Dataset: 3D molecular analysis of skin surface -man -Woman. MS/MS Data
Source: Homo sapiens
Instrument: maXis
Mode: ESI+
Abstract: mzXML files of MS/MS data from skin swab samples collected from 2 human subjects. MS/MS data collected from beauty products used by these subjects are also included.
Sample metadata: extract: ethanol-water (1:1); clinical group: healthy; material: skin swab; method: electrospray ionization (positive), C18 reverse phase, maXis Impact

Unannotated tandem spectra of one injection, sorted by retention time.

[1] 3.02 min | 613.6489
|ProductMz|height|
|:-:|:-:|
|118.0889|79|
|235.1207|77|
|253.9326|75|
|270.1256|54|
|271.1207|81|
|301.9178|56|
|306.8746|56|
|356.8292|54|
|379.0016|61|
|391.0581|58|
|403.1356|60|
|407.4017|82|
|415.7132|67|
|438.0056|65|
|451.2513|63|
|460.9785|84|
|476.8951|56|
|485.4850|68|
|504.0469|100|
|524.9200|56|
|529.9421|82|
|545.2590|68|
|551.2693|77|
|553.5276|77|
|565.0855|67|
|565.6864|58|
|593.8030|61|
|610.9442|61|

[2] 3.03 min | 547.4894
|ProductMz|height|
|:-:|:-:|
|131.0040|83|
|143.0310|65|
|238.9808|87|
|265.8682|87|
|281.8167|44|
|329.0367|100|
|353.1627|54|
|386.9609|58|
|395.0741|60|
|410.8832|46|
|411.0002|100|
|421.9314|90|
|428.9372|60|
|476.8125|71|
|485.8490|69|
|496.4234|60|
|506.5158|81|
|510.5093|79|
|526.5037|83|
|526.9872|15|
|529.9742|92|
|538.5010|69|
|543.5644|63|
|545.1428|69|
|545.1916|73|

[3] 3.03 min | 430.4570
|ProductMz|height|
|:-:|:-:|
|135.0059|84|
|159.0632|100|
|195.0981|67|
|213.0963|51|
|216.1191|69|
|216.8452|84|
|225.0912|94|
|233.8866|61|
|237.7919|45|
|251.0680|45|
|255.8577|71|
|274.9412|65|
|291.0300|94|
|305.7781|86|
|306.0948|37|
|307.9008|14|
|311.0617|57|
|339.9649|65|
|344.1972|24|
|359.1861|63|
|370.8491|53|

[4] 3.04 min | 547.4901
|ProductMz|height|
|:-:|:-:|
|115.9601|57|
|207.0573|70|
|277.9086|78|
|278.9146|100|
|295.1381|51|
|295.2202|60|
|308.0893|86|
|348.1733|44|
|349.1839|48|
|349.4262|59|
|357.1111|46|
|393.0398|87|
|394.1096|46|
|401.1564|48|
|405.7326|67|
|408.0485|76|
|408.0847|87|
|408.5028|75|
|414.0959|73|
|458.0821|35|
|458.9641|56|
|488.9283|49|
|488.9943|44|
|493.9702|67|
|500.2834|59|
|504.8423|57|
|518.4843|38|
|526.4965|86|

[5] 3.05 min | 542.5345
|ProductMz|height|
|:-:|:-:|
|108.0584|39|
|137.0597|64|
|147.1171|47|
|171.0813|76|
|180.8625|61|
|232.0340|37|
|249.8524|55|
|271.1731|29|
|274.2685|11|
|313.2131|59|
|321.9324|51|
|327.1539|100|
|328.1709|49|
|333.7964|63|
|336.8973|13|
|345.1613|57|
|368.1066|7|
|413.9299|56|
|417.0002|53|
|430.8638|33|
|449.9375|40|
|449.9671|12|
|451.8600|44|
|480.4822|71|
|489.4784|64|
|500.1143|45|
|501.4100|7|

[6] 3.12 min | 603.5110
|ProductMz|height|
|:-:|:-:|
|166.0871|65|
|181.0495|62|
|293.1276|58|
|315.0288|63|
|321.2075|60|
|331.1147|49|
|346.9670|77|
|349.9050|32|
|358.1340|54|
|432.0575|100|
|447.1091|63|
|451.0221|55|
|459.7821|66|
|477.8853|72|
|489.0814|45|
|489.9002|45|
|500.9859|48|
|512.8533|62|
|518.4879|58|
|523.5658|65|
|531.2932|46|
|536.6637|65|
|537.3831|48|
|545.0488|48|
|570.1094|35|
|600.7167|69|
|600.7606|75|
|601.1899|58|

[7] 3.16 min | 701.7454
|ProductMz|height|
|:-:|:-:|
|97.0655|57|
|122.9024|61|
|132.0351|63|
|226.1698|44|
|282.8459|43|
|309.1270|20|
|322.0819|100|
|332.0641|80|
|354.8617|74|
|428.8622|63|
|438.8297|46|
|503.0413|59|
|531.1465|70|
|540.6123|93|
|558.1432|59|
|559.1826|68|
|575.7056|50|
|576.0494|50|
|579.5410|83|
|603.1920|70|
|603.2409|52|
|605.0750|61|
|610.1515|56|
|637.1573|65|
|638.9266|61|
|685.1514|31|
|699.2547|83|
|700.1653|68|

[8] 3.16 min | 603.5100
|ProductMz|height|
|:-:|:-:|
|133.0270|98|
|251.0329|67|
|302.9312|55|
|341.1027|55|
|353.8580|42|
|354.0002|87|
|357.1407|75|
|395.0695|69|
|399.0901|100|
|413.7877|52|
|416.2604|53|
|427.1169|45|
|444.3367|55|
|454.0064|64|
|454.1803|87|
|460.9991|50|
|470.9037|66|
|480.8306|84|
|495.9484|67|
|516.9443|48|
|527.0001|59|
|527.9552|59|
|540.3118|80|
|545.2070|52|
|546.1971|55|
|546.9089|59|
|579.8526|66|
|600.7009|61|

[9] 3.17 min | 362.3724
|ProductMz|height|
|:-:|:-:|
|132.9880|74|
|239.9966|40|
|253.0800|65|
|265.1091|45|
|289.0810|68|
|297.0723|66|
|301.0363|58|
|301.2227|19|
|305.0926|87|
|310.0444|55|
|317.0984|31|
|319.1319|68|
|320.1102|100|
|325.1281|71|
|327.2124|50|
|344.9132|71|
|345.1793|55|
|351.1942|65|
|351.7053|61|
|359.7099|63|

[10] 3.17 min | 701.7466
|ProductMz|height|
|:-:|:-:|
|78.9744|85|
|107.0447|35|
|149.1050|100|
|170.1013|74|
|217.0793|31|
|230.9381|98|
|265.0897|26|
|282.0935|39|
|289.8867|22|
|296.8014|81|
|299.8602|91|
|308.9697|74|
|319.1853|44|
|323.2257|78|
|344.9834|56|
|395.1684|61|
|459.1553|50|
|489.7904|54|
|491.9197|61|
|515.1949|69|
|517.9718|76|
|536.0925|67|
|565.8559|56|
|574.1552|41|
|613.5774|67|
|641.2022|67|
|698.4554|69|
|700.2339|43|

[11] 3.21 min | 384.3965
|ProductMz|height|
|:-:|:-:|
|117.0941|100|
|149.0954|61|
|188.1051|67|
|232.1248|41|
|240.1510|70|
|254.1418|76|
|255.1229|77|
|268.8483|64|
|271.9206|35|
|284.9719|48|
|323.1080|64|
|329.1917|71|
|341.2390|47|
|344.9468|65|
|349.9279|50|
|373.2245|52|
|373.7253|80|
|374.2131|68|
|381.7140|32|

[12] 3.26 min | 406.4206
|ProductMz|height|
|:-:|:-:|
|112.9627|63|
|155.0924|100|
|166.0847|62|
|189.0121|87|
|189.1243|70|
|201.0682|40|
|211.9937|71|
|233.0441|41|
|233.0897|49|
|248.9063|57|
|251.0645|65|
|322.2070|41|
|323.2079|52|
|350.4302|83|
|351.0861|56|
|357.8481|52|
|364.1123|87|
|367.2782|35|
|371.6685|57|
|383.2235|62|
|383.9211|46|
|386.2131|37|
|394.3817|40|
|394.6544|48|
|395.2196|60|
|395.7184|78|
|403.7466|81|
|404.2345|76|
